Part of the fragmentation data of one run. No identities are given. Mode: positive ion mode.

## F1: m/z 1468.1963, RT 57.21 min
720.6306:64 721.6409:94 722.6323:51 723.6545:3 724.6221:1 734.5984:9 735.6577:14 736.7238:9 744.7968:1 745.7092:3 746.6964:62 747.6531:100 748.6338:61 749.6447:3 760.6604:9 761.6412:15 762.7289:9 806.8289:2 832.8148:1 845.6730:1 903.7869:5 904.7462:7 905.6981:6 929.7194:3 930.7095:8 931.6930:7 1408.1337:2 1409.1412:12

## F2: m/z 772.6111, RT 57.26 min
184.0511:100 185.0228:19 186.0246:4 504.4659:4 505.4576:6 506.4395:3 507.4832:2 711.6788:4 712.6699:20 713.6267:5 729.6212:5

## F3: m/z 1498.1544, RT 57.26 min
139.1228:5 153.8037:6 183.2077:5 184.0735:100 185.0765:18 186.0779:18 200.7888:6 309.2507:6 309.6786:6 310.8151:6 358.3456:6 423.7116:6 464.3469:8 565.6462:6 592.2192:6 687.0306:6 794.7247:7 980.2831:6 1296.9812:7 1323.7319:6

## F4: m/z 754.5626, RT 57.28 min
163.9307:2 266.2867:4 267.2761:5 268.3375:2 364.2943:78 365.3031:100 366.2930:45 389.3253:27 390.3547:58 391.3596:40 392.4048:2 591.6505:1 613.6174:21 631.7781:1 694.5626:2 695.6150:27 711.6097:30 735.6642:17 736.6769:37

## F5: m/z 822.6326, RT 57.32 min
184.0205:100 184.9941:10 186.0815:3 508.4865:1 639.6141:12 763.5999:47

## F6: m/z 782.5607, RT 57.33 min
184.0285:10 341.3549:2 599.6014:7 627.6350:100 641.6407:15 722.7870:2 723.5888:32

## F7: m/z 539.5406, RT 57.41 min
253.3094:3 254.2880:4 255.2888:1 272.2696:1 282.3024:100 283.2671:33 284.2779:4 299.3160:22 300.3120:29 301.3195:6 309.3498:3 310.3420:6 311.3582:2 327.3401:1 328.3391:2 520.5723:14 521.6118:6

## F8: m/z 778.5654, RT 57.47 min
184.0797:3 185.0473:1 294.3475:2 295.3299:4 385.3499:27 386.3361:41 387.3409:21 389.3864:25 390.3453:58 391.4189:2 392.3731:82 393.3562:100 394.3457:37 464.4307:20 465.4236:5 466.4493:1 490.4735:5 491.4781:1 563.6675:6 564.6789:2 636.6690:1 637.6403:4 645.9103:2 719.6309:2 734.6257:6 735.6578:2 759.7212:26 760.6805:34

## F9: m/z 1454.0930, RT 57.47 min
165.0171:6 184.0737:100 185.0765:12 276.3117:6 302.3613:6 339.2909:17 354.7274:7 364.2622:11 389.3030:22 396.1441:7 464.0878:6 511.2180:7 638.9557:6 721.1211:6 731.2616:6 739.5531:6 1118.8140:8 1142.9148:6 1354.8501:7 1379.8301:7 1438.6375:8

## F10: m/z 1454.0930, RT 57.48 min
339.2585:5 364.2526:48 365.2567:13 389.2900:29 390.2873:15 391.3617:2 512.4456:3 513.4843:2 561.5931:6 562.6757:4 611.5584:12 612.6730:9 684.6311:3 701.8536:2 702.6332:32 703.6141:25 734.7291:7 735.6119:4 747.7581:2 751.9866:11 752.6698:100 753.6031:91 924.9312:11 925.8546:16 974.8276:8 975.8555:17 1001.9845:2 1314.0916:2

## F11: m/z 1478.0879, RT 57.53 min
385.3810:2 392.3046:5 480.4824:1 702.6972:3 718.6990:3 731.5906:1 732.6398:64 733.4517:3 734.7490:3 744.7802:3 745.9312:4 746.7285:100 747.7197:3 748.8315:1 758.7090:1 760.7520:15 772.7659:1 776.6046:17 817.9620:1 831.8260:1 856.7170:2 911.8596:1 915.8173:9 929.7494:6 974.9578:1 1419.3096:6

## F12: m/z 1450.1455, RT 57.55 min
364.2311:2 591.6621:2 603.6340:1 605.5804:2 607.4082:1 686.6967:1 702.6634:2 703.7115:2 704.6654:2 706.0472:2 717.9343:1 718.7574:4 724.6049:6 732.6231:5 746.0543:7 746.7111:73 747.7188:100 748.6953:87 760.8112:1 774.7208:4 929.8158:2 930.7532:1 970.8363:2 995.0326:1 996.8358:1 1384.0598:1 1431.2303:1 1432.6111:2

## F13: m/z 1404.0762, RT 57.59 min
339.3388:14 364.3046:34 390.3027:2 462.3747:2 561.6000:16 684.6829:6 702.6116:100 924.8180:28 950.8477:1

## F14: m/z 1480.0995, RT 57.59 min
364.4118:7 390.3534:11 392.4001:19 636.8466:5 637.6853:5 720.7567:35 721.6187:5 732.8516:7 733.7543:18 734.7582:56 745.8364:9 746.7692:100 747.7603:60 748.7701:49 760.7574:29 762.0513:9 762.8556:8 774.9862:7 776.5922:33 777.7251:30 778.7340:42 819.8715:5 917.7655:8 929.8501:8 943.9745:5 999.5989:11 1000.8655:7 1421.3821:8

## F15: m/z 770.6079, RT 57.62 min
184.0393:42 504.4454:3 629.6776:100 709.7009:3 710.6121:37 711.6064:12

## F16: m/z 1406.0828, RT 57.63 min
339.2688:18 340.3108:11 341.2819:3 364.2771:41 365.2814:25 366.2900:5 390.4122:3 391.3698:1 462.3652:2 463.3984:2 561.5991:11 562.6208:12 563.5984:9 684.6868:2 685.6745:7 686.6652:2 702.6160:71 703.6287:100 704.6246:58 924.2341:1 924.9358:7 925.8866:23 926.8467:29 951.4805:1 952.6748:2 1265.2396:1

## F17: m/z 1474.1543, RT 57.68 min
628.5693:7 629.7722:77 630.6603:87 631.7203:38 633.1869:23 635.7223:9 730.6652:6 744.8088:5 761.8168:9 769.6957:12 770.9972:86 771.7539:100 772.8229:46 894.4247:11 912.7756:13 954.9158:10 994.7285:43 1134.9247:10 1146.9966:7 1158.7689:10 1172.7864:11 1413.1992:8 1457.2373:10

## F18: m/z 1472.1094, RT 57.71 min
364.2887:12 561.5959:3 626.2380:6 627.3090:4 629.6464:100 702.6277:13 768.5345:8 770.0079:6 770.6685:51 832.6218:3 848.7507:4 849.7729:5 867.4519:4 893.6230:5 903.4760:4 909.5182:5 910.6244:10 911.5498:6 1116.0361:4 1131.1279:3 1133.0277:4 1133.9218:5 1169.7899:5 1171.0437:5 1185.8700:3 1310.4108:3 1411.0990:12 1454.0120:19

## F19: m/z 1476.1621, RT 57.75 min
565.0336:8 631.8616:5 702.4564:6 703.5964:7 717.7916:7 718.5367:4 730.6107:36 732.5833:100 744.6614:67 746.7124:37 755.8713:10 758.6921:24 769.9728:8 771.3463:7 772.5474:24 773.7621:15 774.8253:25 786.8250:7 830.8524:11 887.7175:7 955.7833:8 1330.3416:6 1387.5685:5 1401.8654:11 1416.5264:8 1417.3075:16 1458.1403:18 1476.1412:14

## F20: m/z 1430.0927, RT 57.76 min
339.2850:19 364.2602:21 390.2578:38 462.3920:4 561.5779:11 587.5837:15 684.5961:4 702.5943:61 710.6446:5 725.6546:1 726.6750:3 728.5659:100 950.8177:42 1289.1439:1

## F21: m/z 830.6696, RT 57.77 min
184.0098:24 311.3888:2 370.4498:2 382.3707:4 444.5314:2 469.4889:2 470.4584:5 526.5292:2 546.4825:3 630.9464:6 631.7595:65 632.6834:2 645.7751:64 647.6149:6 650.7695:2 661.7469:4 668.7605:100 689.7755:7 707.5704:3 748.7104:2 755.0071:3 770.7159:6 771.6315:82 772.7900:25 787.5735:6 794.9856:2 812.7554:17 813.7712:4

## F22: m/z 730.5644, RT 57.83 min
184.0496:5 292.3516:1 293.3223:2 339.3358:18 340.3380:26 341.3365:18 390.3282:64 391.3207:100 392.3198:63 561.7168:4 589.6882:1 712.0363:2 712.6702:29

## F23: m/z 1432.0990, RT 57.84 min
339.2582:25 340.2499:17 341.3132:3 364.2579:25 365.3070:13 366.3032:3 390.2982:54 391.3882:33 392.3251:9 462.3787:6 463.4042:4 561.7280:8 562.6245:11 563.6842:24 587.6829:11 588.7048:14 589.6284:8 685.6895:6 702.6264:40 703.6899:60 704.6285:49 711.6707:5 728.6356:78 729.6538:100 730.6418:61 950.8127:13 951.9388:38 953.0055:47

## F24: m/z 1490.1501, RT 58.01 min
718.6841:14 719.8273:1 720.8107:5 732.9513:2 744.0514:3 744.7205:52 745.7760:3 746.6902:100 758.7045:10 759.7459:2 760.7587:13 770.8333:8 772.7069:27 786.8207:1 788.9332:1 870.7408:2 901.8730:1 927.8281:8 929.6573:7 1431.0634:5

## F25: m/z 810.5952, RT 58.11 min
95.0855:1 109.1013:1 125.0000:1 146.9821:100 184.0737:38 185.0773:1 265.2533:2 267.2693:1 467.2548:5 469.2690:2 504.3456:1 605.5522:48 606.5549:9 627.5336:77 628.5373:14 751.5261:24 752.5309:5 810.5997:10

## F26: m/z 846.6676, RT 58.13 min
183.9981:21 504.4228:1 552.2585:2 659.7101:1 661.6530:16 663.6585:2 704.6221:1 705.6443:13 786.6865:8 787.6583:55 788.6855:100 828.1760:1

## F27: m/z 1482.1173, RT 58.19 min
392.2133:13 393.2271:16 589.7822:37 720.0670:62 720.8180:42 728.6892:23 729.6329:15 730.7172:13 734.8051:32 736.7388:56 745.7357:11 747.7172:21 748.7246:27 750.7253:15 752.8350:33 753.7107:18 754.9086:54 761.8754:15 762.7515:100 763.7267:19 903.7170:12 930.8534:21 946.0352:32 972.0763:23 976.6224:20 980.9073:14 1001.8873:12 1335.9452:20

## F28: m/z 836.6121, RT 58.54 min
95.0855:1 109.1012:1 121.1013:1 146.9821:100 184.0736:36 265.2532:3 293.2840:3 467.2544:6 495.2850:3 504.3466:2 532.3768:1 631.5670:51 632.5727:3 653.5485:95 654.5555:5 777.5415:25 778.5471:1 836.6154:9

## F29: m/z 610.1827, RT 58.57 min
147.0659:3 149.0452:15 167.0559:2 221.0849:30 225.0433:2 239.0956:11 266.9996:9 281.0519:19 285.0103:23 299.0623:16 326.9663:2 339.0395:1 341.0190:1 344.9774:4 355.0706:100 373.0813:1 400.9853:15 415.0378:11 418.9959:5 489.0570:2

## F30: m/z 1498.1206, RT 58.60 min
392.3802:20 605.6126:100 606.4744:3 611.7212:9 628.6848:2 655.7181:3 710.5030:2 734.8461:4 736.3732:4 746.1531:6 746.7587:50 751.8729:11 752.7652:60 753.4093:2 768.5840:5 769.8427:11 770.7793:9 778.7540:2 796.8177:2 861.8785:2 970.2039:3 971.2893:2 997.0135:23 1213.6168:2 1352.1603:2 1394.2993:2 1480.2151:5 1481.2242:2

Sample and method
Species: Homo sapiens
MS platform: LTQ Orbitrap Velos
Preparation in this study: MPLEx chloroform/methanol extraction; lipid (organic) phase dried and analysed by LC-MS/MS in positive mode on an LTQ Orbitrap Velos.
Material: Calu-3 2B4 cells
Method: lipidomics, positive mode
Treatment: MERS-CoV delta4b mutant infection
Time: 12 hours
Study: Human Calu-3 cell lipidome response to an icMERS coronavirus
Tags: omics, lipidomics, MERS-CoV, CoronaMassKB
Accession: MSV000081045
